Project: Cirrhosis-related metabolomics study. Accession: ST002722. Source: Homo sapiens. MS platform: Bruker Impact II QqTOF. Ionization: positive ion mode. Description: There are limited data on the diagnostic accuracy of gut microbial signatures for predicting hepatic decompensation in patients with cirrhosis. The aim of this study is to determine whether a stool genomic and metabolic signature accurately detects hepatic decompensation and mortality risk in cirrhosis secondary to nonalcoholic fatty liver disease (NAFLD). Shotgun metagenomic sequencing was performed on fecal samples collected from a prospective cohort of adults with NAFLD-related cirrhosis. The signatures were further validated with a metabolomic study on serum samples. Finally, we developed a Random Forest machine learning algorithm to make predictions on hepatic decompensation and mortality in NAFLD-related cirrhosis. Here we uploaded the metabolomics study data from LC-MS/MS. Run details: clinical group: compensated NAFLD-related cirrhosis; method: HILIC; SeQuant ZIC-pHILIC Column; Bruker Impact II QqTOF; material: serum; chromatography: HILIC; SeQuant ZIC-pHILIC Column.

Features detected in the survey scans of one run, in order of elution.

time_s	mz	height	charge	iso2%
1568	155.973	6.8e2	-	-
1569	163.017	9.3e2	-	-
1570	201.059	6.8e2	-	-
1571	104.992	8.0e2	-	-
1573	329.209	8.0e2	-	-
1573	125.070	4.5e2	-	-
1573	155.972	4.1e2	-	-
1573	203.074	1.1e3	-	-
1573	81.031	7.1e2	-	-
1573	305.966	4.6e2	-	-
1578	221.085	1.0e3	-	-
1578	125.070	4.6e2	-	-
1579	175.026	6.8e2	-	-
1579	158.995	7.3e2	-	-
1581	201.096	5.3e2	-	-
1581	177.005	5.4e2	-	-
1582	201.059	6.9e2	-	-
1583	132.100	4.3e2	-	-
1583	329.211	7.1e2	-	-
1584	82.026	7.4e2	-	-
1584	125.070	6.3e2	-	-
1585	141.037	7.1e2	-	-
1586	177.005	5.6e2	-	-
1586	116.986	4.8e2	-	-
1586	235.046	6.2e2	-	-
1587	104.992	5.7e2	-	-
1588	201.059	6.7e2	-	-
1590	217.036	7.7e2	-	-
1590	116.986	4.6e2	-	-
1591	81.031	7.4e2	-	-
1592	141.038	6.2e2	-	-
1594	125.070	6.5e2	-	-
1595	175.026	1.0e3	-	-
1598	82.026	7.0e2	-	-
1599	201.060	5.7e2	-	-
1603	221.085	1.3e3	-	-
1603	125.070	8.1e2	-	-
1603	177.004	6.7e2	-	-
1605	159.048	1.1e3	-	-
1606	82.026	5.0e2	-	-
1606	235.047	5.5e2	-	-
1606	116.985	5.3e2	-	-
1608	173.983	4.5e2	-	-
1610	81.031	7.1e2	-	-
1610	177.009	5.7e2	-	-
1610	201.059	1.2e3	-	-
1612	143.053	1.4e3	-	-
1613	219.070	7.0e2	-	-
1615	177.005	5.9e2	-	-
1615	217.037	6.9e2	-	-
1616	155.972	8.4e2	-	-
1616	104.992	6.7e2	-	-
1616	163.016	6.6e2	-	-
1619	82.026	8.2e2	-	-
1619	81.031	7.0e2	-	-
1619	158.994	7.9e2	-	-
1620	201.096	4.3e2	-	-
1630	177.005	7.0e2	-	-
1630	116.985	4.8e2	-	-
1631	155.972	6.0e2	-	-
1632	81.031	7.0e2	-	-
1635	177.005	7.3e2	-	-
1635	217.037	7.7e2	-	-
1637	158.995	6.1e2	-	-
1639	141.038	9.3e2	-	-
1640	417.238	3.7e2	-	-
1640	476.276	6.2e2	-	-
1640	177.058	5.3e2	-	-
1642	437.266	6.4e2	-	-
1642	147.111	6.3e2	-	-
1644	219.071	6.7e2	-	-
1644	360.322	5.3e2	-	-
1644	161.064	4.5e2	-	-
1649	155.105	6.8e2	-	-
1649	171.099	5.7e2	-	-
1650	172.132	1.2e3	-	-
1651	250.176	2.3e3	-	-
1651	680.479	1.6e3	-	-
1651	200.163	1.4e3	-	-
1652	327.006	6.0e2	-	-
1653	417.239	5.6e2	-	-
1653	433.233	5.2e2	-	-
1653	329.211	6.5e2	-	-
1653	125.070	5.5e2	-	-
1654	147.112	5.3e2	-	-
1655	476.280	7.8e2	-	-
1655	157.015	5.0e2	-	-
1655	338.341	1.4e3	-	-
1656	155.972	4.6e2	-	-
1659	419.252	5.9e2	-	-
1661	194.115	6.3e2	-	-
1663	417.240	7.8e2	-	-
1663	229.198	1.2e3	-	-
1663	193.157	5.7e2	-	-
1665	149.022	1.2e3	-	-
1666	415.211	7.9e2	-	-
1666	214.178	4.6e2	-	-
1666	329.208	4.2e2	-	-
1669	177.053	8.5e2	-	-
1669	476.279	7.3e2	-	-
1669	457.231	5.5e2	-	-
1669	394.239	4.7e2	-	-
1670	311.200	7.9e2	-	-
1671	313.143	9.5e2	-	-
1671	131.116	5.6e2	-	-
1671	194.115	5.0e2	-	-
1672	327.004	4.8e2	-	-
1673	294.951	5.6e2	-	-
1673	155.105	7.0e2	-	-
1673	681.489	6.5e2	-	-
1673	244.189	6.1e2	-	-
1674	109.101	6.7e2	-	-
1675	229.177	4.5e2	-	-
1676	428.276	1.9e3	-	-
1677	211.168	8.4e2	-	-
1677	456.306	5.3e2	-	-
1677	193.157	4.2e2	-	-
1677	91.054	3.5e2	-	-
1678	680.480	2.2e3	-	-
1678	107.966	1.2e3	-	-
1678	73.065	8.9e2	-	-
1678	663.450	6.4e2	-	-
1679	98.975	8.2e2	-	-
1679	419.254	6.4e2	-	-
1680	681.484	9.4e2	-	-
1680	244.189	4.5e2	-	-
1682	429.282	5.3e2	-	-
1683	183.136	4.9e2	-	-
1685	329.006	4.8e2	-	-
1685	244.189	4.6e2	-	-
1686	193.156	4.8e2	-	-
1687	411.250	1.5e3	-	-
1687	436.255	5.9e2	-	-
1687	211.093	3.4e2	-	-
1688	327.008	6.5e2	-	-
1688	432.237	5.7e2	-	-
1688	453.280	5.6e2	-	-
1688	155.105	6.4e2	-	-
1688	329.210	5.0e2	-	-
1690	437.265	1.3e3	-	-
1690	205.084	4.8e2	-	-
1690	456.305	3.9e2	-	-
1690	435.250	1.7e3	-	-
1691	394.241	5.3e2	-	-
1692	193.156	5.7e2	-	-
1693	454.291	1.2e3	-	-
1693	476.276	1.1e3	-	-
1694	429.281	6.2e2	-	-
1695	452.277	1.8e3	-	-
1695	109.101	6.0e2	-	-
1696	211.168	9.5e2	-	-
1696	229.179	4.0e2	-	-
1697	459.250	1.2e3	-	-
1697	436.252	5.6e2	-	-
1698	393.240	2.1e3	-	-
1698	433.233	8.6e2	-	-
1698	663.452	5.7e2	-	-
1699	115.111	5.3e2	-	-
1699	244.188	4.4e2	-	-
1699	183.136	4.3e2	-	-
1700	131.117	6.8e2	-	-
1701	419.253	7.3e2	-	-
1703	456.306	4.9e2	-	-
1705	109.100	6.8e2	-	-
1706	246.205	1.9e3	-	-
1708	417.239	9.7e2	-	-
1709	338.341	1.2e3	-	-
1710	419.251	5.5e2	-	-
1711	311.200	2.0e3	-	-
1711	315.231	1.6e3	-	-
1711	116.070	6.5e2	-	-
1711	104.070	6.1e2	-	-
1711	111.054	5.6e2	-	-
1711	211.168	5.5e2	-	-
1711	497.344	5.3e2	-	-
1711	331.283	5.0e2	-	-
1713	628.377	6.0e2	-	-
1714	419.255	6.1e2	-	-
1714	115.111	5.1e2	-	-
1714	166.963	6.3e2	-	-
1715	121.122	4.4e2	-	-
1715	283.261	4.2e2	-	-
1716	329.210	5.6e2	-	-
1718	432.237	6.4e2	-	-
1718	136.061	5.0e2	-	-
1718	433.232	7.4e2	-	-
1718	103.112	6.7e2	-	-
1720	121.121	7.4e2	-	-
1720	115.111	5.8e2	-	-
1720	522.949	5.6e2	-	-
1720	86.096	5.4e2	-	-
1720	172.132	4.8e2	-	-
1720	149.021	5.2e2	-	-
1721	200.162	7.5e2	-	-
1721	116.070	6.6e2	-	-
1721	294.951	6.5e2	-	-
1722	122.080	6.8e2	-	-
1722	297.279	5.1e2	-	-
1723	456.308	5.2e2	-	-
1723	125.070	7.1e2	-	-
